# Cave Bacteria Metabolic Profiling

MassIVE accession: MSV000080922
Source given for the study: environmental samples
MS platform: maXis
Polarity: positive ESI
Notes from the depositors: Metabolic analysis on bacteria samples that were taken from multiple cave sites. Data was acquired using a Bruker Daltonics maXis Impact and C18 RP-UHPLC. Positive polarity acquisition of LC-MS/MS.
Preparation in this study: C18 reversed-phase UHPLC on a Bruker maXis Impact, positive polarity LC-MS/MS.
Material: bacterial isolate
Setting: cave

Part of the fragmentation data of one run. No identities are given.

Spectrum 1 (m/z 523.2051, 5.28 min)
95.085	4
120.084	4
123.118	8
136.076	4
155.012	4
169.076	8
215.202	5
234.979	7
268.107	4
271.226	100
272.232	13
280.146	11
308.138	8
440.843	4

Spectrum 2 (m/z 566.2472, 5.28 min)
110.075	5
116.070	5
123.119	5
155.014	16
164.107	5
234.980	6
240.232	6
271.225	100
272.230	17
291.005	12
296.958	7
309.012	10
392.203	5
566.256	7

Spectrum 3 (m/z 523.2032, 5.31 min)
109.104	5
123.116	10
155.009	8
185.076	7
215.200	9
216.211	7
234.977	13
235.091	6
266.124	10
271.225	100
272.229	18
280.141	12
291.003	6
294.120	6

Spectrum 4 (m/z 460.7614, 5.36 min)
84.047	27
101.069	32
110.071	100
150.067	30
179.094	50
198.086	36
207.086	76
240.097	33
257.122	62
294.240	69
307.144	39
335.141	40
436.189	41
458.281	60

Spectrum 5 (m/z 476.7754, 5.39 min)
110.071	100
144.067	32
150.065	19
155.093	20
197.102	25
198.092	20
225.097	23
271.140	28
272.122	31
294.241	49
307.154	26
325.161	51
353.154	35
370.183	28

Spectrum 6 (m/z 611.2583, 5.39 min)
109.100	6
123.120	4
129.104	7
130.085	4
135.119	5
155.014	5
186.118	5
229.214	6
266.129	13
271.220	5
285.240	100
286.245	15
287.253	5
302.085	4

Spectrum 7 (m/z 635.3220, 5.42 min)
84.084	6
111.122	5
118.088	4
132.022	4
147.080	6
162.049	5
176.986	5
195.001	6
285.245	9
326.150	8
349.004	21
421.131	5
633.244	5
635.323	100

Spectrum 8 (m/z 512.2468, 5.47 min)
110.071	5
185.069	7
195.055	6
212.083	15
213.063	14
214.071	6
229.153	6
262.132	8
266.126	5
280.143	100
281.145	14
308.137	37
309.141	5
314.129	6

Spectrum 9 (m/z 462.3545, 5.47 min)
110.073	32
123.118	22
163.112	20
185.072	25
213.065	18
219.175	43
266.173	29
282.277	22
285.062	19
314.127	100
315.130	29
362.267	53
363.281	22
462.355	39

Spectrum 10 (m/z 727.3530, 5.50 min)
116.071	17
183.149	63
211.144	67
212.147	20
229.154	10
289.073	10
307.082	8
326.206	27
327.210	9
374.160	100
375.163	33
402.155	59
403.160	12
499.209	14

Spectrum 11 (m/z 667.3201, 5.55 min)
176.125	3
195.054	3
213.065	6
229.151	5
264.112	100
265.116	20
266.120	5
268.888	3
292.107	90
293.109	22
294.114	3
357.168	3
454.533	2
622.025	6

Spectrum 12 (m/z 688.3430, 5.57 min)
116.070	20
183.149	66
184.151	10
211.143	61
212.146	8
229.153	12
250.060	10
268.070	25
326.205	21
335.149	100
336.152	25
363.143	63
364.148	15
460.197	18

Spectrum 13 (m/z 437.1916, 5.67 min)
105.033	7
109.103	8
110.073	8
129.103	7
186.029	7
243.898	7
277.107	12
286.024	7
288.132	8
303.133	8
304.254	7
311.168	8
375.678	8
437.191	100

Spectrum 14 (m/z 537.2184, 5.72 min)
95.088	10
98.984	12
153.043	5
155.010	19
172.062	5
173.019	10
229.214	8
234.975	11
285.241	100
286.245	23
290.999	8
309.008	6
321.085	6
336.029	6

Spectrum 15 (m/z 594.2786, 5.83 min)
155.086	10
166.088	14
173.017	12
198.051	9
211.145	14
234.977	12
250.187	9
271.230	9
280.142	10
290.999	23
299.258	100
300.261	25
301.257	9
464.289	8

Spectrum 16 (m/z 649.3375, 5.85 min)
176.996	5
235.112	5
256.958	8
269.036	6
299.262	11
300.260	6
325.272	5
349.005	12
401.197	7
437.191	100
438.192	24
493.246	5
647.258	16
649.342	23

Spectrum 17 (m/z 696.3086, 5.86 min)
89.065	13
124.999	14
128.071	13
239.032	15
244.128	13
299.259	34
327.249	24
355.195	18
437.191	100
438.194	43
471.170	17
566.207	14
611.270	16
696.308	15

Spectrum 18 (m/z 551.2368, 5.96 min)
95.087	5
123.116	4
155.010	16
173.022	7
216.967	5
234.975	12
235.982	4
243.231	6
291.008	5
299.257	100
300.260	18
301.259	4
310.237	4
438.219	4

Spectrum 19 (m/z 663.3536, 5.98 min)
95.084	5
98.057	3
147.109	3
229.153	3
235.216	3
242.251	5
243.120	3
243.166	3
313.284	3
340.158	3
437.191	10
438.202	5
622.026	10
663.353	100

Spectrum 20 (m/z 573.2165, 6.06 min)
120.967	9
176.993	12
195.006	9
244.130	9
256.958	11
274.968	62
299.257	100
300.259	39
354.132	9
362.272	18
364.782	9
401.204	15
490.006	13
573.220	14

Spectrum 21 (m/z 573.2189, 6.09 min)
102.979	22
109.104	20
176.991	29
195.003	19
230.120	22
251.134	19
256.955	61
274.969	72
299.259	100
300.259	32
349.013	23
360.203	22
401.204	20
573.218	58

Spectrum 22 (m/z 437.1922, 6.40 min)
95.089	12
107.089	10
171.099	10
202.105	11
209.983	9
226.118	10
231.080	10
260.106	11
280.142	17
293.111	11
303.121	10
310.023	11
376.884	11
437.190	100

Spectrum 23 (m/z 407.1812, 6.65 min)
91.057	8
136.075	7
156.075	9
189.053	7
191.128	8
197.124	12
212.056	8
215.057	10
216.075	7
269.179	7
293.158	8
324.229	10
389.327	8
407.180	100

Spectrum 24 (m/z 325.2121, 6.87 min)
117.092	11
121.015	12
152.078	11
159.079	11
175.150	11
186.238	13
201.958	11
241.118	12
271.198	13
283.164	11
285.181	21
310.317	10
321.124	11
325.212	100

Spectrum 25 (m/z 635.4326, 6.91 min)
168.114	4
181.119	5
190.853	4
232.114	6
309.750	4
314.209	4
320.003	4
338.976	5
355.229	4
356.185	4
365.137	8
519.339	4
575.611	5
635.432	100

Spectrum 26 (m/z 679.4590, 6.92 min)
90.978	8
136.072	8
173.034	8
186.126	8
299.151	9
312.190	8
338.175	8
340.189	9
365.137	19
411.236	8
431.103	9
479.510	9
677.438	9
679.454	100

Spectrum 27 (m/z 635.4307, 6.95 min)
150.094	13
158.101	13
160.983	12
184.155	13
234.090	13
273.024	15
309.177	16
315.195	12
351.194	14
356.339	13
365.135	31
372.269	13
463.296	12
635.434	100

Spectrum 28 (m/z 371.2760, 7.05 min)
81.069	7
84.080	7
95.089	13
101.026	8
104.065	6
109.092	6
211.148	6
233.133	6
253.082	6
279.982	6
327.236	7
328.232	15
369.295	7
371.275	100

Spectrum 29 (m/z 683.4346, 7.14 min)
133.068	8
133.098	6
159.119	5
301.137	7
345.241	4
366.972	5
367.121	5
381.151	5
385.173	6
405.169	5
406.171	4
430.232	4
638.378	4
683.432	100

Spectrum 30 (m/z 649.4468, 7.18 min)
107.972	3
171.013	3
177.112	4
201.005	3
229.129	3
301.135	3
302.250	3
327.248	4
371.227	4
388.186	3
407.240	3
491.171	3
551.112	3
649.448	100

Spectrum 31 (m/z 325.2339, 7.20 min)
109.102	77
119.088	67
121.018	63
123.121	68
135.084	62
149.026	65
149.129	100
153.087	60
154.133	68
167.064	71
178.165	60
205.103	61
211.139	97
268.266	60

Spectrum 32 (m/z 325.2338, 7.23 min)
91.055	86
111.080	78
111.118	79
129.070	100
131.001	91
161.138	92
165.061	86
175.124	79
180.878	91
222.225	86
256.152	82
262.100	100
286.286	85
309.180	81

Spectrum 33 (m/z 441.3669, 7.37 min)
93.069	14
112.074	100
123.124	14
129.108	15
130.083	16
172.097	24
189.126	30
211.145	15
215.147	14
247.178	14
248.088	14
326.802	15
327.224	39
340.309	13

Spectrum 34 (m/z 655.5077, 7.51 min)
142.944	3
304.261	7
327.227	20
328.230	8
335.206	4
336.740	4
337.246	4
339.249	100
340.254	25
341.207	11
341.255	4
342.213	4
350.266	4
359.216	3

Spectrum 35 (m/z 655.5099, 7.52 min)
304.265	5
327.228	29
328.235	7
338.760	4
339.250	100
340.207	4
340.251	17
341.205	10
341.251	6
343.223	4
350.263	5
351.262	6
355.214	5
459.283	4

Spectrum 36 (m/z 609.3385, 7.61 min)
109.103	12
291.226	34
292.232	12
293.211	39
293.255	12
313.215	15
327.230	43
339.244	18
340.259	28
427.120	13
427.194	11
439.279	12
607.321	17
609.334	100

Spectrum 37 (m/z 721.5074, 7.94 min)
226.115	9
279.198	8
283.263	11
293.219	9
339.130	9
349.260	10
351.290	20
383.233	9
424.268	9
437.185	13
467.362	12
577.522	9
622.016	8
721.508	100

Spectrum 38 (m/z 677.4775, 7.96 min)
103.070	3
117.056	4
183.147	4
231.101	3
283.278	4
305.249	5
347.256	5
349.233	5
351.249	21
365.261	5
373.240	4
427.080	4
576.269	4
677.479	100

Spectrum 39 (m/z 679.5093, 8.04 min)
305.244	11
306.244	3
327.222	2
349.270	7
350.273	3
351.249	100
352.254	21
353.257	4
379.338	2
677.483	4

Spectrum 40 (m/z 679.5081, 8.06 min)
305.245	11
306.247	4
349.233	3
349.270	9
351.250	100
352.251	21
353.257	7
677.474	3

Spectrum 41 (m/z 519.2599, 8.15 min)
144.063	4
211.154	5
213.102	5
226.920	4
251.043	9
307.108	10
308.108	8
351.251	6
353.665	4
363.172	11
364.173	6
408.208	4
419.235	4
519.260	100

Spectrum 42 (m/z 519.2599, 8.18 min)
171.109	7
181.159	7
188.054	7
197.118	6
227.126	6
250.171	7
251.042	19
307.111	22
307.179	7
325.121	7
363.169	15
364.178	19
517.425	8
519.258	100

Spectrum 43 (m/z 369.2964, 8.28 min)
139.146	16
159.116	16
161.132	16
168.016	15
172.036	18
183.187	17
244.026	16
275.124	17
303.281	20
307.170	18
327.233	50
328.236	40
350.216	16
369.298	100

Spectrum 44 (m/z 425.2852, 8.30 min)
101.072	8
109.105	9
133.095	8
140.144	10
149.136	8
164.929	8
174.139	8
182.003	8
214.035	9
288.933	9
290.066	8
301.149	8
314.156	8
425.286	100

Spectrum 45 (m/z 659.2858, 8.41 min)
163.146	14
184.887	16
222.878	13
233.127	14
241.159	14
265.141	13
301.140	18
327.229	20
349.224	15
353.183	14
445.204	13
448.274	15
539.342	13
659.288	100

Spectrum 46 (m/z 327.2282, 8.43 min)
95.086	15
103.074	13
109.101	13
124.092	11
131.090	11
149.130	12
175.150	15
212.082	13
220.206	11
269.176	11
310.306	12
311.133	13
325.217	20
327.229	100

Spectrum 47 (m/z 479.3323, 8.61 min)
123.115	9
179.036	6
180.104	6
209.115	28
210.115	8
215.204	8
265.138	6
271.227	10
365.180	8
367.293	7
477.343	9
477.362	8
477.379	6
479.332	100

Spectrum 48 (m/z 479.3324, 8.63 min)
100.079	15
158.110	11
184.149	10
208.097	10
209.115	11
212.149	10
219.180	13
225.010	14
229.059	12
233.111	13
251.060	10
389.268	10
477.384	20
479.334	100

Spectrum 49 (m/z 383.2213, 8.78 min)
86.097	17
97.100	30
100.077	22
107.088	35
109.104	24
111.117	27
132.103	34
135.113	23
149.130	20
214.253	25
226.219	24
303.306	43
338.341	35
383.220	100

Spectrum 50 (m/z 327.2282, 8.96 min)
91.051	8
95.090	10
115.965	8
142.082	7
151.072	8
159.114	9
173.099	8
215.891	11
230.150	9
237.086	8
256.890	8
285.280	12
325.204	17
327.228	100

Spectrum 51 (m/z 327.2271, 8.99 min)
107.088	9
109.103	10
113.098	9
121.066	12
125.094	11
133.116	11
147.116	9
150.033	9
199.093	9
211.148	9
284.305	9
307.226	9
325.212	23
327.229	100

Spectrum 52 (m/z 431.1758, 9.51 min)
111.092	4
121.103	7
127.043	4
145.105	4
197.089	4
229.014	4
233.075	5
280.201	4
308.802	4
326.794	3
379.327	4
415.145	12
416.154	9
431.176	100

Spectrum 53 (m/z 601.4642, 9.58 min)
107.085	2
123.037	2
140.087	2
177.054	2
180.985	2
183.077	2
183.150	2
184.891	2
284.814	3
327.225	3
344.222	2
429.147	2
558.027	4
601.462	100

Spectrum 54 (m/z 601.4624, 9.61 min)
90.972	2
163.072	2
164.191	2
176.056	2
200.106	2
246.063	2
257.109	2
327.229	3
405.076	2
470.144	2
512.448	2
545.242	2
599.535	2
601.462	100

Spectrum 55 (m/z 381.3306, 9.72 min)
93.067	10
95.084	10
100.073	9
107.086	10
109.100	12
137.134	10
149.141	9
179.179	11
214.040	9
217.157	10
297.911	11
339.232	10
379.316	11
381.331	100

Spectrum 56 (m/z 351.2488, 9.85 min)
85.028	17
100.078	19
108.090	19
116.113	18
121.105	17
130.124	17
158.151	25
168.065	16
248.116	16
284.292	100
313.257	17
314.141	17
349.174	23
349.244	24

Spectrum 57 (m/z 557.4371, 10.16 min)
142.123	10
158.030	11
180.865	10
182.011	10
190.898	11
261.139	11
301.158	10
327.233	12
341.149	12
347.153	10
351.265	13
352.245	10
513.426	10
557.436	100

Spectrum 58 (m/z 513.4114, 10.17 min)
88.072	8
172.122	9
181.119	8
196.111	8
281.147	8
318.795	12
335.792	8
336.785	8
343.214	8
363.329	8
469.329	10
469.365	8
511.383	8
513.412	100

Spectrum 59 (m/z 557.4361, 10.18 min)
109.105	12
124.087	13
135.047	13
162.908	16
171.107	14
269.149	12
355.060	14
358.958	12
391.160	16
396.252	13
434.141	12
540.325	12
555.429	13
557.438	100

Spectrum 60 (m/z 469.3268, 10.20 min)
109.101	24
112.060	22
164.082	22
185.138	23
233.117	19
262.003	20
263.247	21
335.155	21
410.037	20
425.347	24
426.221	19
466.540	24
467.266	20
469.328	100
